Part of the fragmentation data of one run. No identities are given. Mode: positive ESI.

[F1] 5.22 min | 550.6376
peak_list <- data.frame(mz = c(337.1100, 298.3498, 236.9983, 226.9447, 338.1114, 511.3015, 217.1033, 283.2470, 305.0260, 184.9164, 265.2003, 268.8318, 280.9599, 311.2095, 365.1366, 498.1179, 548.5021),
  intensity = c(999, 544, 500, 352, 352, 352, 338, 338, 308, 294, 265, 265, 265, 265, 265, 265, 250))

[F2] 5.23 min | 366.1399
peak_list <- data.frame(mz = c(366.1418, 243.1020, 305.1823, 217.1260, 160.9889, 196.9974, 291.8365, 259.9405),
  intensity = c(999, 141, 78, 61, 54, 51, 49, 39))

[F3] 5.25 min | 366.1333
peak_list <- data.frame(mz = c(123.0498, 243.0972, 305.2037, 315.8795, 350.8807, 258.9860, 364.2981, 282.9161),
  intensity = c(999, 828, 771, 657, 657, 628, 599, 486))

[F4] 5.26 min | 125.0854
peak_list <- data.frame(mz = c(83.0584),
  intensity = c(999))

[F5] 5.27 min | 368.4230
peak_list <- data.frame(mz = c(368.4254, 366.1379, 191.1014, 175.9731, 365.1258, 313.2796, 111.1146, 285.0257, 349.2009, 333.2802, 354.1585, 366.4084, 310.2709, 318.9608, 324.3297, 356.0630, 309.3367),
  intensity = c(999, 197, 35, 34, 34, 30, 28, 27, 27, 24, 24, 24, 23, 23, 21, 21, 19))

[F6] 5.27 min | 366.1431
peak_list <- data.frame(mz = c(366.1419, 204.9685, 141.9895, 243.1092, 181.0556, 242.9400, 244.1087, 281.0445, 327.2719, 311.1808, 80.9392, 225.1329, 195.8619, 196.1398, 322.0600, 313.0162, 227.0149, 322.3050),
  intensity = c(999, 52, 51, 51, 45, 38, 38, 36, 36, 35, 32, 32, 30, 28, 28, 26, 25, 25))

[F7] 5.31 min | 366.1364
peak_list <- data.frame(mz = c(363.1898, 249.0954, 243.0989, 165.1233),
  intensity = c(999, 925, 666, 629))

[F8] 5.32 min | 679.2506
peak_list <- data.frame(mz = c(365.1354, 337.1042, 366.1376, 367.1404, 338.1055, 365.2888, 555.7768, 338.0643, 301.8046, 341.2068, 329.0481, 582.3831, 277.1463, 353.2921, 586.0724, 632.8761, 676.6647, 339.1037),
  intensity = c(999, 452, 192, 95, 70, 54, 51, 42, 35, 29, 27, 27, 26, 26, 25, 24, 24, 22))

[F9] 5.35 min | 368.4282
peak_list <- data.frame(mz = c(368.4282, 366.1391, 234.1262, 148.9585, 285.0200, 350.3376, 219.2141, 165.9935, 281.0566, 359.9412),
  intensity = c(999, 207, 44, 32, 32, 32, 28, 23, 21, 21))

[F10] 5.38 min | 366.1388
peak_list <- data.frame(mz = c(366.1348, 224.1105, 243.0960, 99.0783, 364.1497, 307.1541, 183.0929, 323.2967, 345.1707, 323.0390),
  intensity = c(999, 59, 57, 52, 52, 49, 44, 42, 42, 39))

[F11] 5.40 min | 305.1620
peak_list <- data.frame(mz = c(305.1597, 303.1462, 290.9210, 217.8725, 258.8663, 265.0038, 243.0908),
  intensity = c(999, 100, 78, 71, 61, 55, 52))

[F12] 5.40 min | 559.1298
peak_list <- data.frame(mz = c(559.1324, 373.1020, 223.0641, 224.0643, 287.0103, 225.0583, 505.4804, 356.0616, 299.0710, 358.0705, 305.0588, 374.0722, 516.6974, 436.0402, 511.2272, 192.0726, 283.0045, 372.1082),
  intensity = c(999, 64, 33, 28, 24, 23, 18, 15, 15, 15, 14, 14, 14, 13, 13, 13, 13, 13))

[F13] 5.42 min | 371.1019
peak_list <- data.frame(mz = c(355.0723, 285.0110, 369.4342, 356.0678, 267.0005, 369.3022, 303.0142, 371.1064, 91.0553, 281.0544, 368.4308, 268.9773, 286.0152, 299.0595, 355.0145, 268.0026, 169.0460, 358.0611),
  intensity = c(999, 498, 432, 317, 196, 132, 119, 119, 113, 102, 90, 88, 83, 81, 78, 75, 64, 58))

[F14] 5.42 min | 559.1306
peak_list <- data.frame(mz = c(559.1324, 373.1007, 357.0646, 310.3136, 301.0482, 210.0164, 287.0013, 337.1092, 286.7666, 164.9678, 374.0995, 223.0663, 281.0467, 312.9481, 376.1119, 405.3090, 302.0946, 356.0662),
  intensity = c(999, 37, 34, 19, 19, 17, 17, 16, 15, 14, 14, 13, 13, 13, 13, 13, 12, 12))

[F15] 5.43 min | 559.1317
peak_list <- data.frame(mz = c(559.1286, 337.1054, 357.0750, 318.1220, 223.9988, 372.1064, 224.0655, 399.8941, 373.0993, 298.1393, 245.0463, 258.2584, 298.0757, 377.0652, 488.1335, 521.3153, 556.8600, 557.2037),
  intensity = c(999, 107, 94, 57, 56, 55, 54, 50, 43, 37, 36, 34, 34, 31, 31, 29, 28, 28))

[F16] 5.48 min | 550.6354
peak_list <- data.frame(mz = c(550.6272, 298.3435, 337.1061, 299.0702, 326.0530, 545.6476, 548.5179, 507.9911, 261.1844, 324.1701, 173.0726, 95.0548, 279.2004, 225.0463, 300.3438, 352.7978, 365.1299, 401.1198),
  intensity = c(999, 47, 28, 27, 24, 24, 24, 23, 21, 21, 20, 19, 19, 18, 18, 18, 17, 17))

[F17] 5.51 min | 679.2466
peak_list <- data.frame(mz = c(365.1374, 337.1063, 366.1394, 338.1068, 367.1415, 181.0932, 387.2378, 146.0933, 278.9170, 160.1389, 166.1286, 502.0395, 519.2709, 227.1781, 81.0654, 429.3254, 585.4458, 507.8731),
  intensity = c(999, 528, 243, 55, 51, 46, 38, 36, 36, 32, 32, 30, 30, 29, 28, 28, 27, 23))

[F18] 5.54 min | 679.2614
peak_list <- data.frame(mz = c(365.1363, 337.1054, 366.1402, 338.1070, 157.1231, 339.1098, 175.1322, 254.1354, 501.0299, 352.1796, 632.0206, 675.5888, 353.2953, 407.1684, 408.0151, 457.1699, 525.4099),
  intensity = c(999, 490, 182, 174, 35, 32, 30, 30, 25, 23, 23, 23, 22, 22, 22, 22, 21))

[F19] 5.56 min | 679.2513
peak_list <- data.frame(mz = c(365.1362, 337.1028, 366.1421, 338.1106, 657.7712, 351.1769, 351.1299, 365.9492, 221.0832, 537.9221, 353.2888, 303.3112, 285.8419, 664.6683, 365.0619, 368.3894, 427.2483, 578.4673),
  intensity = c(999, 617, 182, 168, 55, 44, 35, 35, 33, 30, 29, 26, 25, 25, 23, 21, 20, 20))

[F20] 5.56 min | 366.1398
peak_list <- data.frame(mz = c(366.1405, 243.1037, 244.1021, 193.0012, 127.1453, 249.9117, 325.2231, 260.9767, 149.0220, 228.1450, 363.9531),
  intensity = c(999, 122, 61, 59, 57, 50, 50, 48, 47, 43, 41))

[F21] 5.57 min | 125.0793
peak_list <- data.frame(mz = c(116.9675, 102.9571, 84.0509, 115.9632, 117.9569),
  intensity = c(999, 955, 565, 500, 413))

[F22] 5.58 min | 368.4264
peak_list <- data.frame(mz = c(368.4252, 366.1391, 365.2110, 329.2798, 181.0385, 267.0214, 235.2404, 365.1371, 321.1619, 231.8722, 244.1010, 311.1635),
  intensity = c(999, 471, 30, 28, 26, 26, 25, 24, 23, 22, 20, 20))

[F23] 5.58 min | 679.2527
peak_list <- data.frame(mz = c(365.1357, 337.1049, 366.1413, 338.1064, 367.1413, 338.0771, 111.0182, 419.0054, 365.0605, 273.0417, 676.3825, 594.5397, 677.4714, 364.0912, 394.3978, 243.1189, 335.0553, 361.0636),
  intensity = c(999, 497, 243, 83, 70, 43, 28, 28, 24, 23, 23, 22, 22, 21, 21, 20, 20, 20))

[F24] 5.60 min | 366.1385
peak_list <- data.frame(mz = c(366.1411, 243.0984, 322.9925, 364.2048, 267.0710, 184.9816, 163.9608, 255.0167),
  intensity = c(999, 72, 65, 65, 56, 53, 51, 41))

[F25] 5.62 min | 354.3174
peak_list <- data.frame(mz = c(331.3063, 354.3182, 332.3065, 313.2933, 314.2916, 165.0987, 349.3229, 184.1001, 147.0786, 287.0542, 121.0667, 115.9619, 140.0777, 161.1052, 189.1684, 219.2063, 187.1683, 251.2787),
  intensity = c(999, 629, 341, 306, 143, 117, 111, 102, 84, 84, 82, 79, 70, 70, 70, 67, 61, 58))

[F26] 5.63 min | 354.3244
peak_list <- data.frame(mz = c(331.3021, 313.2912, 332.3064, 314.3258, 76.9874, 295.2834, 115.0616, 330.3073, 333.3165, 121.0689, 153.0989, 352.2266, 77.0026, 163.1102, 183.1193, 300.1185, 352.3005, 143.0850),
  intensity = c(999, 326, 256, 91, 83, 83, 78, 76, 76, 68, 68, 68, 65, 63, 63, 63, 63, 60))

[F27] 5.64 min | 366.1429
peak_list <- data.frame(mz = c(366.1400, 309.1183, 324.9814, 181.0789, 319.1429, 153.1236, 98.9816, 110.0503, 318.0040, 257.9691, 123.0384),
  intensity = c(999, 31, 28, 25, 25, 24, 23, 23, 23, 19, 18))

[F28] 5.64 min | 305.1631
peak_list <- data.frame(mz = c(303.1479, 283.8988, 270.0600, 178.0711, 235.0029, 244.8937, 163.1085, 217.1083, 287.1146, 112.0170, 300.9044),
  intensity = c(999, 724, 674, 650, 574, 574, 549, 525, 525, 425, 425))

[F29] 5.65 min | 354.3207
peak_list <- data.frame(mz = c(331.3011, 332.3071, 313.2895, 147.0828, 314.3041, 75.0214, 107.0494, 76.9984, 295.2865, 118.0683, 351.8327, 142.1659, 271.2413, 83.0819, 302.2613, 329.7826, 152.0607, 130.0748),
  intensity = c(999, 434, 404, 261, 174, 167, 167, 157, 134, 104, 104, 100, 100, 97, 97, 97, 94, 90))

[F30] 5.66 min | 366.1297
peak_list <- data.frame(mz = c(255.2177, 352.1313, 149.0552, 184.8854, 364.1211, 245.1374, 364.2758, 247.1520),
  intensity = c(999, 793, 676, 676, 646, 617, 587, 558))

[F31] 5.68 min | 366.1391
peak_list <- data.frame(mz = c(366.1378, 243.1003, 244.1035, 216.8143, 364.2167, 82.9426, 363.0041, 175.1389),
  intensity = c(999, 60, 50, 46, 46, 38, 34, 29))

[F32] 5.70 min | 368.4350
peak_list <- data.frame(mz = c(366.1405, 267.0349, 239.0233, 99.1158, 80.9448, 193.1999, 267.0031, 323.0911, 331.3286, 311.2923, 365.1401, 273.0942, 333.9319, 325.3333, 331.2866),
  intensity = c(999, 84, 76, 74, 72, 64, 64, 64, 62, 55, 55, 50, 48, 45, 45))

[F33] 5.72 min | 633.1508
peak_list <- data.frame(mz = c(633.1520, 373.0966, 357.0773, 225.0723, 224.0659, 356.0651, 371.0960, 372.0993, 355.0708, 359.0642, 430.0981, 565.6769, 223.0587, 374.0985, 337.0208, 265.0927, 299.0743, 552.0259),
  intensity = c(999, 97, 59, 44, 34, 29, 29, 29, 25, 22, 21, 20, 19, 19, 18, 17, 17, 17))

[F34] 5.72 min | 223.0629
peak_list <- data.frame(mz = c(223.0636, 200.9714, 182.9638, 207.0385, 208.0296, 155.9730, 201.9765, 200.9357, 159.9457, 169.9465, 142.9318, 154.0963, 164.1206, 191.0004, 151.9630, 158.0247, 156.9765, 153.9571),
  intensity = c(999, 650, 217, 198, 193, 179, 151, 127, 122, 108, 104, 104, 99, 94, 90, 90, 85, 80))

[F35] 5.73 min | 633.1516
peak_list <- data.frame(mz = c(633.1516, 373.1012, 356.0727, 357.0696, 371.0998, 224.0624, 445.1196, 372.0871, 337.1037, 223.0584, 267.0101, 233.1705, 195.1497, 225.0542, 325.8904, 449.1380, 447.1165, 241.2349),
  intensity = c(999, 66, 47, 45, 39, 37, 25, 20, 19, 18, 18, 17, 16, 16, 15, 15, 14, 13))

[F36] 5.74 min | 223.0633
peak_list <- data.frame(mz = c(223.0645, 200.9703, 153.9740, 155.9681, 208.0315, 153.9470, 177.9547, 215.0194, 139.0713, 205.1357, 192.0074, 207.0283),
  intensity = c(999, 540, 470, 341, 341, 294, 294, 294, 259, 223, 212, 200))

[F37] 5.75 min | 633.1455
peak_list <- data.frame(mz = c(633.1506, 357.0663, 372.1012, 373.1230, 225.0674, 373.0951, 356.0852, 233.1784, 527.4175, 444.2409, 231.1712, 372.9888, 516.9279, 374.0882, 408.1439, 332.8298, 453.7287, 464.1370),
  intensity = c(999, 97, 73, 63, 60, 60, 59, 51, 47, 46, 43, 43, 43, 41, 41, 40, 38, 38))

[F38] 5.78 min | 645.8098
peak_list <- data.frame(mz = c(337.1062, 643.5987, 117.0882, 108.0811, 391.3148, 233.1765, 87.0400, 175.1357, 643.4507, 466.0370, 137.1046, 166.1248, 116.0806, 133.0847, 170.9762, 262.1937, 281.2515, 429.2656),
  intensity = c(999, 344, 225, 204, 189, 174, 143, 143, 122, 97, 91, 91, 88, 88, 82, 82, 82, 82))

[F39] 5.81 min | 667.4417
peak_list <- data.frame(mz = c(667.4511, 644.5759, 233.1719, 311.2913, 552.3258, 444.2827, 247.8286, 221.1371, 554.8770, 371.8085, 462.6935, 175.0704, 162.9038, 360.0244, 411.3596, 307.1409, 643.6171, 325.2003),
  intensity = c(999, 351, 303, 280, 280, 250, 208, 190, 190, 178, 172, 167, 161, 161, 155, 149, 149, 143))

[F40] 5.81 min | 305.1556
peak_list <- data.frame(mz = c(305.1581, 280.9015, 209.9304, 303.1436, 107.0665, 137.0946, 258.1379, 273.9110, 239.1658, 241.8895, 163.0859, 261.0476),
  intensity = c(999, 139, 99, 83, 73, 73, 68, 66, 58, 48, 43, 43))

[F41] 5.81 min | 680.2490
peak_list <- data.frame(mz = c(365.1373, 337.1086, 366.1432, 338.1122, 365.0882, 164.1283, 209.1072, 281.0952, 431.0913, 528.2209, 279.1669, 325.0255, 405.1994, 425.2394, 677.3028, 175.1256, 201.1646, 369.7492),
  intensity = c(999, 521, 217, 141, 48, 30, 27, 25, 24, 24, 23, 23, 22, 22, 22, 22, 22, 22))

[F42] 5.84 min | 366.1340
peak_list <- data.frame(mz = c(243.1030, 207.2130, 92.9777, 324.3285, 360.1530, 151.0941, 219.1425, 363.8456, 294.1588, 348.1678),
  intensity = c(999, 590, 522, 500, 431, 409, 409, 409, 363, 363))

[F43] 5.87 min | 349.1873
peak_list <- data.frame(mz = c(349.1849, 347.1876, 296.1753, 123.1109, 192.9968, 265.1744, 293.1870, 303.1448, 127.1378, 333.2190, 223.1313, 333.2840, 320.9705, 347.1454, 169.0997, 331.6882),
  intensity = c(999, 112, 104, 90, 84, 81, 76, 76, 70, 70, 67, 67, 56, 53, 45, 45))

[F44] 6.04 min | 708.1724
peak_list <- data.frame(mz = c(365.1393, 708.1667, 366.1381, 447.1115, 357.0734, 366.8416, 312.1926, 337.1095, 367.1511, 485.8020, 249.1484, 622.8146, 233.1796, 373.1184, 629.9361, 351.1985, 313.1534, 317.1416),
  intensity = c(999, 473, 204, 185, 140, 136, 129, 129, 125, 121, 117, 117, 113, 113, 113, 106, 102, 102))

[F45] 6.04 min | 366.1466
peak_list <- data.frame(mz = c(243.0980, 283.1340, 324.3291, 344.1736, 203.0192, 339.0907, 125.0850, 225.1843, 244.0941, 258.9918, 192.0672),
  intensity = c(999, 291, 291, 291, 278, 278, 264, 264, 264, 264, 236))

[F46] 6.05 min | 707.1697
peak_list <- data.frame(mz = c(707.1674, 365.1382, 366.1396, 355.0711, 225.0402, 447.1158, 371.1051, 373.0974, 372.1017, 448.1247, 224.0656, 299.0713, 356.0689, 431.0880, 357.0685, 337.1081, 374.1073, 223.0652),
  intensity = c(999, 364, 137, 129, 101, 79, 75, 72, 65, 61, 60, 56, 54, 53, 52, 52, 43, 40))

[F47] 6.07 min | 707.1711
peak_list <- data.frame(mz = c(707.1724, 365.1378, 366.1416, 355.0663, 447.1158, 299.0679, 371.0973, 373.0979, 351.2262, 701.9473, 360.0255, 356.0593, 286.9977, 242.0776, 357.0590, 117.0863, 287.9995, 332.1248),
  intensity = c(999, 720, 194, 183, 160, 146, 111, 98, 81, 81, 73, 69, 67, 63, 63, 61, 61, 61))

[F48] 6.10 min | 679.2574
peak_list <- data.frame(mz = c(365.1351, 337.1053, 366.1425, 338.1086, 337.0694, 342.9221, 640.9235, 117.0858, 662.6411, 99.0840, 176.1361, 159.1344),
  intensity = c(999, 502, 177, 76, 47, 25, 24, 24, 23, 22, 22, 20))

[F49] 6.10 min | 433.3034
peak_list <- data.frame(mz = c(433.3011, 213.0123, 431.2574, 196.9782, 281.1000, 230.9778, 197.0106, 283.0845, 401.2759, 161.0556, 193.1225, 260.0165, 431.3385, 351.1922, 198.9970, 297.1017, 153.0035, 402.1368),
  intensity = c(999, 204, 198, 130, 124, 114, 99, 93, 93, 90, 90, 90, 87, 84, 80, 80, 77, 77))

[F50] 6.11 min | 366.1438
peak_list <- data.frame(mz = c(366.1397, 343.2927, 98.9662, 243.1045, 308.8996, 351.9059, 355.8380, 244.1097, 285.2258, 324.2044, 364.1144, 323.9116, 344.0795, 363.9496, 123.0223, 321.1425, 321.2040, 344.9887),
  intensity = c(999, 39, 36, 35, 32, 32, 28, 27, 27, 27, 25, 24, 24, 24, 23, 21, 21, 21))

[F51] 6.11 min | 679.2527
peak_list <- data.frame(mz = c(365.1370, 337.1057, 366.1421, 338.1081, 233.1698, 339.1126, 367.1358, 632.8942, 408.9631, 228.8149, 264.1738, 271.2220, 335.1343),
  intensity = c(999, 361, 226, 77, 45, 30, 26, 26, 23, 23, 22, 20, 20))

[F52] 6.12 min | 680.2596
peak_list <- data.frame(mz = c(365.1372, 337.1056, 366.1391, 338.1090, 367.1450, 339.1110, 235.1689, 641.9436, 267.1780, 380.2504, 175.1376, 438.2833, 438.8022, 108.0770, 117.0872, 195.1445, 245.1692, 294.3184),
  intensity = c(999, 680, 253, 189, 60, 57, 38, 38, 36, 36, 32, 32, 29, 26, 26, 26, 26, 26))

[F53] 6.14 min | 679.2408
peak_list <- data.frame(mz = c(365.1378, 337.1046, 366.1386, 338.1087, 325.2146, 496.8244, 438.2767, 623.3666, 367.1498),
  intensity = c(999, 453, 207, 108, 27, 24, 22, 21, 20))

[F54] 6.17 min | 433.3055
peak_list <- data.frame(mz = c(194.9953, 213.0036, 229.0047, 181.0858, 281.1019, 263.0907, 197.0164, 399.3255, 350.2105, 392.2726, 167.0053, 178.9929, 349.2018, 153.0261, 339.1534, 281.0671, 297.1114, 297.9164),
  intensity = c(999, 637, 620, 603, 603, 551, 482, 482, 465, 465, 431, 431, 431, 414, 414, 396, 396, 396))

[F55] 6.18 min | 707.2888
peak_list <- data.frame(mz = c(365.1373, 366.1423, 365.1770, 337.1024, 365.0706, 686.0547, 218.0111, 321.2230, 186.1249, 115.0703, 182.9584, 401.2608, 167.0692, 301.8664, 364.2493, 367.1411, 275.1026, 371.0824),
  intensity = c(999, 366, 161, 107, 88, 85, 71, 71, 68, 63, 61, 61, 56, 56, 56, 56, 54, 54))

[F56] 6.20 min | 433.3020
peak_list <- data.frame(mz = c(433.2975, 194.9956, 267.0858, 176.9725, 213.0042, 229.0005, 250.0797, 182.9897, 197.0046, 284.0872, 386.9413, 409.1646, 210.9848, 282.1170, 163.0024, 354.1906, 196.9729, 297.0291),
  intensity = c(999, 193, 165, 126, 114, 111, 108, 93, 72, 69, 69, 69, 66, 66, 63, 63, 60, 60))

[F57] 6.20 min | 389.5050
peak_list <- data.frame(mz = c(296.3369, 279.1658, 297.3711, 302.7913, 233.0513, 91.0454, 235.9024, 302.9485, 331.1792, 387.7144, 215.8839, 327.7773, 297.3297, 298.3398, 328.8756, 380.9005, 123.0776, 261.1377),
  intensity = c(999, 107, 92, 89, 76, 73, 70, 70, 67, 67, 61, 61, 58, 58, 58, 58, 55, 55))

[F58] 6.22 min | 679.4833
peak_list <- data.frame(mz = c(365.1372, 366.1420, 337.1050, 338.1091, 117.0893, 367.1402, 409.2679, 186.1180, 99.0771, 437.2802, 496.3229, 224.1823, 267.1711, 311.2152, 166.1250, 286.8807, 389.2439, 101.0860),
  intensity = c(999, 304, 266, 114, 85, 50, 50, 38, 37, 36, 36, 33, 28, 27, 25, 25, 25, 23))

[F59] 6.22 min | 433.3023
peak_list <- data.frame(mz = c(433.2986, 351.1808, 282.1072, 180.9886, 197.0096, 281.1157, 267.0925, 164.9901, 431.2630, 192.9872, 199.9926, 214.9901, 280.8956, 297.0880, 315.1111, 198.9751, 162.9660, 213.0904),
  intensity = c(999, 200, 141, 104, 104, 101, 96, 93, 80, 77, 75, 75, 72, 69, 69, 67, 64, 64))

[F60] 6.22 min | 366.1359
peak_list <- data.frame(mz = c(366.1390, 255.2157, 241.0814, 284.2853, 363.7975, 319.2287, 265.1078, 289.0917, 364.0484, 323.8510, 285.2898, 192.1038, 200.0014, 243.2025, 244.1030),
  intensity = c(999, 81, 61, 59, 54, 50, 46, 44, 44, 42, 38, 35, 35, 33, 33))

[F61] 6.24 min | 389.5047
peak_list <- data.frame(mz = c(296.3305, 225.0491, 297.3377, 306.9931, 251.0650, 373.0742, 91.0485, 364.9748, 331.8224, 151.0939, 163.9653, 222.0828, 298.3390, 313.1118, 383.8147),
  intensity = c(999, 155, 116, 86, 83, 81, 78, 72, 66, 60, 60, 60, 60, 60, 48))

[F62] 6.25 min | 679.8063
peak_list <- data.frame(mz = c(365.1361, 337.1047, 366.1395, 338.1065, 175.1294, 117.0884, 248.1674, 287.1926, 215.1399, 367.1437, 267.1822, 186.1264, 371.2378, 339.1144, 466.6654, 677.4445),
  intensity = c(999, 375, 257, 104, 57, 45, 40, 32, 31, 30, 28, 26, 22, 21, 21, 21))

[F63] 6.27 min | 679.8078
peak_list <- data.frame(mz = c(365.1357, 337.1062, 366.1410, 338.1056, 286.8575, 438.7862, 367.1424, 305.8635, 467.3158, 496.3310, 302.2212, 525.8372, 496.8315, 233.1752, 133.0809, 209.1361, 247.2012, 267.1776),
  intensity = c(999, 333, 175, 146, 54, 54, 45, 37, 36, 34, 30, 29, 28, 27, 26, 26, 25, 24))

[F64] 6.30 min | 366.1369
peak_list <- data.frame(mz = c(116.1022, 195.1353, 150.0400, 284.9812, 145.0996, 307.8851, 219.8875, 170.1462, 243.0986, 268.0632, 359.7343, 244.1000, 353.8372, 364.1721, 242.1931),
  intensity = c(999, 768, 615, 615, 589, 589, 538, 512, 512, 487, 487, 461, 435, 435, 410))

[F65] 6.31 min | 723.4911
peak_list <- data.frame(mz = c(663.4538, 607.3914, 664.4578, 551.3295, 685.4409, 495.2692, 608.3994, 665.4490, 686.4422, 439.2032, 496.2598, 383.1465, 175.1283, 101.0891, 664.4090, 261.2017, 117.0896, 553.3298),
  intensity = c(999, 410, 389, 255, 192, 158, 148, 134, 105, 71, 71, 64, 59, 49, 49, 45, 40, 39))

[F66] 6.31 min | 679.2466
peak_list <- data.frame(mz = c(365.1371, 337.1056, 366.1390, 338.1107, 267.1753, 467.3106, 663.4489, 286.8597, 157.1023, 525.8541, 367.1390, 367.1816, 409.2813, 664.4587, 660.0602, 313.7015, 372.0416, 389.2465),
  intensity = c(999, 445, 272, 149, 99, 84, 64, 56, 55, 49, 42, 42, 36, 34, 30, 29, 29, 29))

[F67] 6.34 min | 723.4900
peak_list <- data.frame(mz = c(663.4549, 607.3929, 664.4571, 551.3304, 685.4359, 495.2692, 608.3912, 552.3334, 439.2061, 686.4407, 496.2708, 665.4597, 609.3970, 687.4393, 553.3251, 666.4772, 327.0791, 497.2727),
  intensity = c(999, 375, 339, 309, 304, 239, 105, 100, 92, 89, 87, 77, 31, 30, 28, 28, 26, 24))

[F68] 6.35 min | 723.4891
peak_list <- data.frame(mz = c(663.4532, 664.4575, 607.3923, 685.4338, 551.3319, 495.2654, 608.3939, 665.4621, 552.3329, 686.4384, 439.2036, 496.2687, 553.3386, 383.1422, 609.3945, 440.2114, 666.4583),
  intensity = c(999, 500, 353, 272, 247, 166, 128, 101, 99, 85, 70, 49, 41, 31, 26, 23, 22))

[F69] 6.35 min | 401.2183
peak_list <- data.frame(mz = c(352.6787, 353.1785, 399.3047, 353.6804, 389.7072, 367.9978, 354.1647, 360.1854, 163.0711, 357.9938, 361.1884, 355.1712, 401.2126, 267.2023, 379.0055, 390.7142, 262.0250, 378.0071),
  intensity = c(999, 356, 240, 215, 173, 150, 139, 139, 131, 116, 112, 93, 74, 65, 61, 61, 57, 57))

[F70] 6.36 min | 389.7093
peak_list <- data.frame(mz = c(296.3299, 297.3384, 208.8929, 91.0498, 309.2060, 304.9105, 294.7706, 85.0959, 353.1886, 164.9837, 225.0396, 349.2797, 387.9789, 289.1269),
  intensity = c(999, 282, 134, 129, 129, 115, 110, 105, 105, 96, 96, 91, 86, 76))

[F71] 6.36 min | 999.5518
peak_list <- data.frame(mz = c(337.1049, 685.4343, 338.1091, 339.1139, 686.4319, 101.0956, 335.1831, 291.2185, 175.1358, 233.1831, 263.1904, 349.2578, 137.1205),
  intensity = c(999, 258, 163, 71, 50, 31, 30, 30, 27, 27, 26, 25, 21))

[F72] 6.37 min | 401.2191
peak_list <- data.frame(mz = c(352.6770, 378.0031, 353.6812, 353.1824, 399.3113, 354.1821, 389.7127, 163.0731, 369.0009, 347.9907, 117.9555, 368.0034, 354.6766, 355.1994, 115.9564, 325.9860, 391.2095, 179.0663),
  intensity = c(999, 748, 570, 519, 448, 393, 361, 351, 271, 242, 213, 206, 197, 122, 119, 116, 116, 106))

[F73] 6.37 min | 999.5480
peak_list <- data.frame(mz = c(337.1048, 338.1090, 685.4327, 686.4432, 233.1792, 175.1301, 687.4512, 117.0854, 166.1267, 358.2575),
  intensity = c(999, 219, 148, 43, 43, 28, 28, 24, 22, 20))

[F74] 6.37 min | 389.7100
peak_list <- data.frame(mz = c(296.3309, 297.3385, 352.6720, 387.2701, 307.1960, 78.9248, 91.0502, 282.7241, 307.1510, 124.0818, 223.0639, 137.0949, 228.2013, 347.9206, 155.0006, 367.0064, 384.8100),
  intensity = c(999, 318, 248, 116, 105, 97, 93, 89, 89, 85, 85, 77, 77, 77, 74, 70, 70))

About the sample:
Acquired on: maXis
Run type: blank
Project: DrugMetabolism
Repository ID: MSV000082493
